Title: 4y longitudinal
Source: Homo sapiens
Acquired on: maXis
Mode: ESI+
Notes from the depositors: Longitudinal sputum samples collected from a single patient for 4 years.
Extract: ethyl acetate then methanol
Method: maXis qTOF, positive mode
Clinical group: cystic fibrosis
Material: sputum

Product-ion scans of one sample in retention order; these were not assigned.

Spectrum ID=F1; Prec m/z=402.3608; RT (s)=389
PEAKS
    140.9631 | 409
    181.0288 | 385
    188.9213 | 373
    218.8975 | 325
    250.9445 | 331
    271.9145 | 319
    282.9202 | 361
    283.2638 | 999
    285.0354 | 337
    285.9265 | 361
    291.8549 | 470
    294.3640 | 343
    295.0200 | 403
    312.2011 | 343
    313.2148 | 343
    313.3838 | 313
    318.8720 | 355
    321.2112 | 313
    323.2261 | 319
    335.8851 | 355
    336.8816 | 355
    337.2149 | 349
    339.2206 | 716
    340.2320 | 403
    349.0327 | 367
    349.1815 | 415
    362.9330 | 313
    363.6689 | 385
//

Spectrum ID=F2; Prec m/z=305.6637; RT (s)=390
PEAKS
    104.1076 | 999
    124.9959 | 241
    131.0039 | 276
    150.0194 | 241
    163.9501 | 271
    180.9699 | 300
    184.0712 | 443
    187.9460 | 453
    208.0120 | 295
    215.9483 | 315
    224.1076 | 236
    224.9426 | 271
    226.9049 | 330
    234.8975 | 256
    236.9776 | 241
    242.1110 | 325
    244.9154 | 325
    249.2104 | 280
    261.9199 | 271
    269.9032 | 305
    275.0444 | 261
    279.9311 | 246
    280.9309 | 241
    281.9893 | 251
    284.9044 | 285
    285.9131 | 305
    290.3452 | 285
    295.0508 | 241
//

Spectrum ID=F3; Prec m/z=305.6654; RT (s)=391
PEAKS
    105.0683 | 412
    112.9962 | 999
    124.9991 | 442
    150.0511 | 389
    163.0187 | 442
    170.9651 | 519
    184.0819 | 389
    202.0364 | 442
    207.9116 | 465
    212.9493 | 541
    219.9116 | 473
    220.8925 | 442
    223.8782 | 397
    224.8948 | 480
    246.9910 | 374
    261.9199 | 374
    263.9109 | 320
    267.9157 | 610
    268.9131 | 359
    269.9294 | 435
    274.8596 | 404
    280.9342 | 480
    283.0363 | 343
    294.0158 | 343
    297.1672 | 473
    297.8950 | 549
    299.1294 | 359
    300.9323 | 320
//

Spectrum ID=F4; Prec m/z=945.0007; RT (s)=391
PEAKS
    107.9623 | 753
    138.0600 | 666
    449.2164 | 842
    617.1315 | 491
    762.6678 | 736
    785.7758 | 579
    791.3925 | 543
    792.3277 | 245
    798.6369 | 403
    814.5591 | 561
    820.0096 | 912
    834.1697 | 403
    859.6586 | 263
    875.6271 | 999
    898.2681 | 368
    940.7082 | 788
    945.0018 | 701
//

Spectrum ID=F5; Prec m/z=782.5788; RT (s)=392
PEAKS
    146.9830 | 339
    184.0746 | 283
    188.1452 | 333
    284.0149 | 366
    366.1439 | 222
    467.2664 | 266
    488.8130 | 305
    493.9702 | 255
    524.3240 | 411
    533.8641 | 239
    551.0464 | 283
    599.4805 | 228
    599.5104 | 361
    600.4801 | 322
    617.7892 | 228
    632.7333 | 233
    643.6988 | 372
    661.8613 | 289
    671.6716 | 305
    683.2125 | 350
    697.3827 | 228
    723.4214 | 333
    723.4998 | 333
    724.5025 | 266
    746.6219 | 244
    778.5511 | 255
    779.4899 | 255
    782.5718 | 999
//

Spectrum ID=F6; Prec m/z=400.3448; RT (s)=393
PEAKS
    120.0864 | 484
    120.9341 | 445
    124.1240 | 507
    125.0031 | 414
    153.0228 | 578
    163.0157 | 445
    184.0727 | 398
    219.1773 | 429
    260.1385 | 429
    260.8806 | 492
    270.1681 | 437
    280.2508 | 421
    292.8772 | 679
    298.9023 | 421
    313.2006 | 999
    320.8938 | 414
    331.2222 | 585
    336.8462 | 500
    339.2195 | 968
    341.1679 | 429
    346.8461 | 406
    349.8661 | 515
    358.2393 | 414
    358.8783 | 585
    367.0088 | 398
    367.3673 | 437
    380.2843 | 554
    400.3391 | 460
//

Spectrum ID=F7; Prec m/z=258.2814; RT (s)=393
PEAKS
    103.9777 | 280
    116.9535 | 280
    118.9463 | 280
    142.9883 | 445
    158.9734 | 368
    177.9041 | 324
    194.9075 | 302
    195.9138 | 313
    198.9260 | 999
    200.9264 | 582
    201.9233 | 313
    203.9191 | 368
    203.9618 | 302
    211.9254 | 368
    214.9375 | 313
    216.9203 | 318
    216.9438 | 280
    218.9034 | 307
    218.9410 | 884
    227.1118 | 302
    228.9330 | 307
    230.9257 | 296
    234.9468 | 302
    235.9399 | 302
    236.9456 | 818
    245.1272 | 280
    252.9455 | 368
    254.9632 | 483
//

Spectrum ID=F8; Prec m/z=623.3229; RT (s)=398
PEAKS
    176.9926 | 163
    265.0078 | 462
    283.0190 | 344
    285.0354 | 167
    301.1499 | 276
    341.3055 | 587
    358.0585 | 201
    359.0496 | 159
    363.2212 | 174
    409.3569 | 235
    413.2519 | 170
    432.8873 | 193
    438.8080 | 163
    443.2596 | 999
    455.1369 | 163
    461.2710 | 291
    472.8195 | 170
    473.4256 | 303
    480.0262 | 182
    504.7996 | 167
    540.0233 | 167
    543.7733 | 174
    548.8342 | 216
    553.1882 | 170
    558.0107 | 197
    562.2451 | 182
    579.1082 | 167
    623.3241 | 984
//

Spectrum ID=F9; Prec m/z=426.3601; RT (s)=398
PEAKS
    109.1036 | 146
    121.1033 | 159
    124.9969 | 137
    149.1358 | 146
    162.9492 | 166
    191.1188 | 180
    192.9583 | 144
    200.9657 | 149
    213.9932 | 156
    220.9369 | 209
    234.9616 | 135
    277.0151 | 149
    284.8641 | 144
    295.2012 | 173
    297.8812 | 135
    306.2204 | 135
    309.2812 | 999
    310.2846 | 202
    319.8679 | 139
    321.8250 | 173
    327.8799 | 207
    331.2162 | 257
    332.8936 | 139
    341.2352 | 161
    343.1791 | 137
    368.2795 | 151
    386.8520 | 139
    426.3646 | 228
//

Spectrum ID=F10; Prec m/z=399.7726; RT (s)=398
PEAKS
    104.0569 | 527
    252.9093 | 481
    264.9077 | 581
    273.8476 | 463
    276.8860 | 472
    281.1544 | 654
    283.2693 | 509
    283.8506 | 590
    295.1955 | 854
    298.8679 | 563
    301.1499 | 481
    310.3091 | 618
    312.9224 | 490
    314.2109 | 545
    321.2103 | 999
    331.2196 | 844
    338.0077 | 636
    340.2213 | 618
    342.0666 | 481
    346.1978 | 500
    352.3684 | 581
    357.2342 | 572
    357.7610 | 472
    366.2581 | 527
    372.2623 | 645
    372.8577 | 590
    373.9499 | 481
    397.2939 | 481
//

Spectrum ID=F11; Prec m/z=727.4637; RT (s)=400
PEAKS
    184.0727 | 132
    192.1160 | 124
    206.1333 | 139
    245.2238 | 85
    335.1378 | 100
    339.1245 | 80
    339.3005 | 128
    395.1950 | 124
    419.1839 | 85
    508.2664 | 121
    526.7877 | 91
    528.8178 | 85
    544.2189 | 95
    544.5207 | 108
    545.1246 | 119
    571.8704 | 143
    584.3547 | 121
    587.5439 | 102
    588.5381 | 100
    603.7081 | 126
    616.7706 | 156
    642.7599 | 115
    667.4694 | 117
    668.4930 | 85
    669.5071 | 100
    692.6868 | 97
    702.8223 | 100
    727.4641 | 999
//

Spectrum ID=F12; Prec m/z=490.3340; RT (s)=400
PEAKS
    121.1049 | 842
    157.0196 | 885
    162.9984 | 799
    163.1407 | 742
    224.9127 | 814
    301.1464 | 742
    312.9189 | 842
    313.9125 | 757
    318.3184 | 871
    318.8258 | 999
    319.3235 | 871
    323.0436 | 871
    339.2382 | 757
    383.1628 | 799
    385.3542 | 799
    389.0001 | 871
    401.1761 | 928
    402.1702 | 899
    404.8675 | 771
    407.0248 | 742
    407.9770 | 785
    421.1788 | 771
    427.1384 | 771
    437.1907 | 828
    442.1872 | 785
    450.8418 | 828
    454.0167 | 985
    488.3466 | 771
//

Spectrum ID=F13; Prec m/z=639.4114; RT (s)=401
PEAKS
    158.9684 | 128
    260.0486 | 76
    264.2732 | 82
    288.9193 | 93
    313.1196 | 88
    340.1332 | 92
    345.1285 | 97
    354.1864 | 135
    361.3121 | 86
    391.8944 | 139
    429.8409 | 154
    448.3226 | 149
    460.3102 | 97
    468.5148 | 137
    480.8463 | 90
    493.8022 | 90
    494.7756 | 76
    494.8212 | 84
    502.7760 | 101
    506.9034 | 74
    526.8015 | 82
    528.7400 | 88
    536.8111 | 101
    546.8080 | 99
    575.1971 | 137
    601.2021 | 76
    604.8920 | 95
    639.4142 | 999
//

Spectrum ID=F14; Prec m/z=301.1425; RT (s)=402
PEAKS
    118.9218 | 480
    136.9328 | 999
    154.9414 | 387
    157.0246 | 395
    173.0120 | 403
    179.0740 | 395
    192.9595 | 674
    194.9091 | 418
    195.9054 | 387
    196.9235 | 503
    198.9720 | 589
    199.9654 | 465
    211.9630 | 875
    212.9198 | 441
    215.1097 | 403
    229.9218 | 488
    233.9072 | 465
    236.8537 | 426
    236.9442 | 565
    237.9265 | 434
    260.9223 | 403
    261.9167 | 619
    269.9196 | 426
    270.9341 | 534
    280.9040 | 527
    280.9476 | 387
    284.2531 | 410
    288.8990 | 434
//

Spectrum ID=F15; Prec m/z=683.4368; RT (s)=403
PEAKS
    291.2310 | 84
    291.9107 | 97
    321.2041 | 88
    350.8943 | 109
    365.2989 | 88
    442.8570 | 79
    466.7933 | 91
    470.8266 | 72
    478.3271 | 77
    479.7733 | 68
    498.8745 | 86
    505.2423 | 93
    533.1424 | 75
    543.8382 | 75
    557.7803 | 88
    564.6307 | 84
    567.7515 | 95
    570.7715 | 82
    586.2400 | 111
    588.0312 | 86
    589.1659 | 125
    596.7454 | 84
    607.2241 | 91
    620.0965 | 91
    644.2039 | 145
    663.8289 | 82
    680.4739 | 82
    683.4387 | 999
//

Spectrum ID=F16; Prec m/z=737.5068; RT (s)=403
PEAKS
    107.9686 | 80
    125.0058 | 107
    184.0757 | 999
    184.1024 | 90
    185.0771 | 170
    186.0762 | 99
    246.0972 | 74
    330.9031 | 81
    419.1880 | 100
    495.3512 | 77
    496.3306 | 55
    518.2125 | 80
    536.2902 | 60
    537.2262 | 84
    550.1779 | 91
    564.2525 | 68
    568.7288 | 64
    580.7712 | 75
    586.2518 | 58
    591.7412 | 54
    594.7683 | 74
    595.0304 | 60
    682.0166 | 68
    689.2498 | 74
    693.5199 | 64
    734.5695 | 187
    735.5686 | 93
    737.5068 | 296
//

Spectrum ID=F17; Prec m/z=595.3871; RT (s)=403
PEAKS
    104.1076 | 70
    188.8201 | 73
    277.0946 | 44
    310.9225 | 76
    331.2181 | 46
    335.1925 | 45
    392.8839 | 41
    402.9077 | 60
    424.2066 | 55
    434.9311 | 44
    435.3421 | 54
    440.8406 | 69
    452.8174 | 56
    452.8640 | 53
    472.8152 | 46
    477.0439 | 42
    480.2834 | 44
    480.8288 | 67
    484.8915 | 46
    496.9427 | 60
    498.5145 | 69
    505.2364 | 79
    506.2108 | 52
    525.2997 | 59
    526.2808 | 53
    528.2962 | 49
    585.0766 | 44
    595.3846 | 999
//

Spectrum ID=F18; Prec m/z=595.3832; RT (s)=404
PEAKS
    131.0426 | 57
    177.1165 | 54
    184.0754 | 57
    239.0980 | 49
    282.9326 | 43
    286.0174 | 58
    324.8995 | 49
    362.8610 | 62
    380.6609 | 76
    395.1634 | 49
    400.1480 | 39
    437.8246 | 46
    438.8121 | 40
    440.8072 | 44
    444.8654 | 51
    465.2408 | 60
    473.3303 | 66
    477.2352 | 60
    479.7951 | 72
    492.8032 | 52
    505.2379 | 53
    506.2158 | 64
    524.9622 | 68
    526.3029 | 95
    527.2807 | 45
    535.2952 | 61
    544.7761 | 79
    595.3813 | 999
//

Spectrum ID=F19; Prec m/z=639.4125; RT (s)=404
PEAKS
    104.1015 | 158
    121.1027 | 165
    146.0627 | 200
    158.9583 | 168
    184.0700 | 200
    196.0838 | 207
    221.0553 | 203
    332.2186 | 158
    366.8754 | 182
    420.2685 | 210
    432.4816 | 158
    446.4619 | 245
    447.6739 | 266
    452.0047 | 224
    466.2216 | 207
    477.7788 | 186
    495.2361 | 179
    495.8342 | 168
    501.8126 | 182
    503.2462 | 207
    526.2991 | 193
    536.1105 | 228
    564.8105 | 168
    588.7747 | 182
    595.2829 | 207
    621.3311 | 189
    627.8468 | 210
    639.4050 | 999
//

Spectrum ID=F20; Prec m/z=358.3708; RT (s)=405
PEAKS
    91.0511 | 23
    102.0895 | 50
    106.0872 | 156
    108.0927 | 24
    137.0587 | 21
    153.9005 | 27
    164.9275 | 26
    190.9042 | 29
    201.9827 | 23
    210.9646 | 23
    222.8966 | 21
    234.8609 | 31
    234.9006 | 24
    242.1853 | 32
    247.8644 | 25
    252.0903 | 22
    255.8709 | 33
    262.8741 | 22
    262.9290 | 26
    269.9163 | 22
    274.9256 | 22
    312.2750 | 24
    314.3398 | 39
    340.3596 | 171
    340.4122 | 22
    341.3631 | 106
    350.8794 | 34
    358.3718 | 999
//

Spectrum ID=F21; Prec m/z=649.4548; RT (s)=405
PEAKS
    133.0873 | 245
    136.0702 | 154
    184.0751 | 224
    184.0792 | 203
    235.7952 | 269
    250.1790 | 161
    398.1957 | 133
    401.7181 | 203
    420.0400 | 217
    436.3559 | 168
    437.1877 | 143
    454.8355 | 171
    470.2697 | 140
    487.3927 | 203
    488.7777 | 136
    497.8259 | 171
    506.3568 | 136
    512.8127 | 143
    517.3204 | 189
    524.7661 | 171
    545.2222 | 154
    564.2194 | 147
    564.7963 | 143
    592.8575 | 161
    632.3329 | 164
    632.4080 | 203
    647.3495 | 136
    649.4519 | 999
//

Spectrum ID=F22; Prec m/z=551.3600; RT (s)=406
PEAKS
    157.0196 | 65
    184.0754 | 61
    195.0095 | 77
    207.9996 | 116
    238.0344 | 74
    303.1425 | 83
    304.9123 | 66
    342.3095 | 64
    374.1501 | 68
    375.1786 | 64
    385.8662 | 77
    391.0045 | 61
    395.9986 | 65
    406.7960 | 64
    408.8095 | 71
    414.2964 | 60
    447.0887 | 60
    452.8259 | 72
    457.3347 | 76
    461.2630 | 118
    462.2690 | 70
    463.8482 | 86
    467.8517 | 60
    473.2870 | 79
    495.2949 | 61
    498.5189 | 60
    548.3308 | 67
    551.3584 | 999
//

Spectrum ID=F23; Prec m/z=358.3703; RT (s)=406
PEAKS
    102.0928 | 98
    106.0866 | 195
    178.9222 | 118
    207.0888 | 77
    212.9174 | 88
    245.9068 | 91
    251.0959 | 101
    256.8747 | 101
    260.9288 | 86
    262.8999 | 94
    264.8818 | 115
    268.9036 | 84
    272.9229 | 77
    278.8998 | 79
    279.9011 | 84
    283.1167 | 81
    296.2108 | 116
    296.9374 | 84
    300.8949 | 84
    302.8896 | 96
    314.3499 | 89
    314.8842 | 111
    327.8763 | 136
    340.3609 | 371
    341.3639 | 84
    342.3664 | 89
    356.3546 | 110
    358.3710 | 999
//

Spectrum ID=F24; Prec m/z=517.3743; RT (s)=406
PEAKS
    232.9707 | 25
    237.1080 | 22
    241.0531 | 23
    254.9199 | 22
    298.9195 | 30
    304.9540 | 21
    338.9120 | 19
    353.8194 | 30
    369.2579 | 22
    372.9999 | 18
    380.0088 | 25
    381.3135 | 19
    383.2357 | 20
    408.8457 | 27
    414.8394 | 22
    415.8533 | 25
    417.1531 | 19
    422.8264 | 17
    424.3009 | 26
    428.8512 | 22
    455.3408 | 18
    459.8065 | 29
    469.1526 | 23
    471.4055 | 20
    498.8087 | 24
    515.2674 | 18
    515.3328 | 30
    517.3749 | 999
//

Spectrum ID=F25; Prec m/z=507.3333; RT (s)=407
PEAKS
    140.9584 | 79
    176.9868 | 87
    184.0754 | 166
    220.9399 | 71
    281.1010 | 75
    292.9180 | 99
    300.1629 | 92
    302.8861 | 73
    313.2816 | 95
    332.8610 | 73
    337.2214 | 85
    357.8777 | 113
    367.3260 | 116
    369.3306 | 69
    372.3430 | 87
    377.1820 | 87
    377.7078 | 97
    381.2980 | 83
    388.7999 | 85
    388.9098 | 73
    410.8424 | 95
    412.8595 | 71
    461.2722 | 93
    462.2783 | 71
    471.2758 | 103
    504.3481 | 73
    505.3570 | 107
    507.3351 | 999
//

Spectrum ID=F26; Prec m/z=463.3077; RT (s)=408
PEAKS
    104.1076 | 148
    135.0021 | 153
    156.0659 | 137
    171.0666 | 164
    194.9261 | 140
    198.9788 | 131
    201.0757 | 178
    241.0469 | 159
    243.1277 | 203
    245.8756 | 129
    271.0193 | 126
    275.9429 | 156
    276.1017 | 137
    296.8756 | 142
    308.9044 | 164
    312.9189 | 123
    314.8547 | 172
    329.8324 | 203
    329.8866 | 126
    337.1675 | 148
    337.2214 | 131
    341.2094 | 167
    351.1851 | 142
    357.2305 | 170
    385.1706 | 161
    396.8585 | 140
    414.2599 | 183
    463.3038 | 999
//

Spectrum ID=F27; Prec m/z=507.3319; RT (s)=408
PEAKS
    133.0850 | 96
    163.0159 | 214
    185.0731 | 86
    207.1089 | 108
    215.0572 | 89
    223.1552 | 87
    303.0732 | 96
    312.9224 | 86
    320.9009 | 97
    348.8691 | 82
    364.8426 | 103
    376.8188 | 84
    378.8226 | 80
    380.8395 | 111
    388.8941 | 186
    398.8473 | 89
    405.4524 | 87
    411.9017 | 120
    434.2050 | 92
    439.1958 | 80
    443.6573 | 96
    445.2785 | 96
    446.2853 | 79
    461.2629 | 103
    462.2703 | 86
    470.8266 | 84
    505.3532 | 159
    507.3329 | 999
//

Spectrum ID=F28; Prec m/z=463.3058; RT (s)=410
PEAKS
    104.1056 | 270
    162.9451 | 298
    172.0546 | 223
    174.0679 | 270
    192.9417 | 251
    234.9494 | 246
    237.1387 | 241
    271.9243 | 327
    303.0247 | 298
    327.4079 | 241
    339.2198 | 303
    341.8715 | 218
    343.8135 | 270
    344.0313 | 383
    351.3679 | 303
    356.8958 | 294
    358.8648 | 256
    369.0247 | 237
    370.8966 | 223
    379.1713 | 312
    385.6864 | 237
    398.1639 | 241
    399.1852 | 360
    420.2032 | 251
    424.0345 | 237
    433.2038 | 521
    451.1800 | 260
    463.3058 | 999
//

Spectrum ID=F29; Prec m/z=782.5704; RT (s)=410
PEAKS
    184.0741 | 999
    267.1800 | 212
    407.4104 | 215
    419.2980 | 223
    490.3762 | 196
    506.1643 | 168
    526.3539 | 180
    574.6913 | 180
    574.8726 | 180
    577.5383 | 215
    578.5291 | 172
    580.8336 | 180
    599.5101 | 345
    600.5041 | 380
    601.5242 | 212
    608.3428 | 192
    627.7421 | 227
    643.6180 | 176
    648.4185 | 231
    680.7179 | 215
    702.7221 | 227
    704.1631 | 270
    717.0868 | 200
    723.4983 | 357
    724.5065 | 215
    726.5187 | 227
    780.0901 | 223
    782.5668 | 740
//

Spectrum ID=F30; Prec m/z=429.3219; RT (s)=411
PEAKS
    154.9813 | 48
    156.1386 | 42
    174.1521 | 53
    192.1629 | 45
    224.9336 | 38
    258.0499 | 46
    266.1920 | 40
    287.0415 | 51
    296.0532 | 38
    309.2892 | 50
    313.2115 | 103
    318.3818 | 58
    320.9045 | 46
    321.2130 | 60
    324.3300 | 117
    325.3271 | 40
    328.3737 | 55
    331.2228 | 75
    334.8610 | 67
    338.1687 | 38
    339.2187 | 77
    350.8533 | 37
    368.8939 | 39
    375.1941 | 52
    395.8560 | 50
    405.8612 | 58
    420.2480 | 37
    429.3223 | 999
//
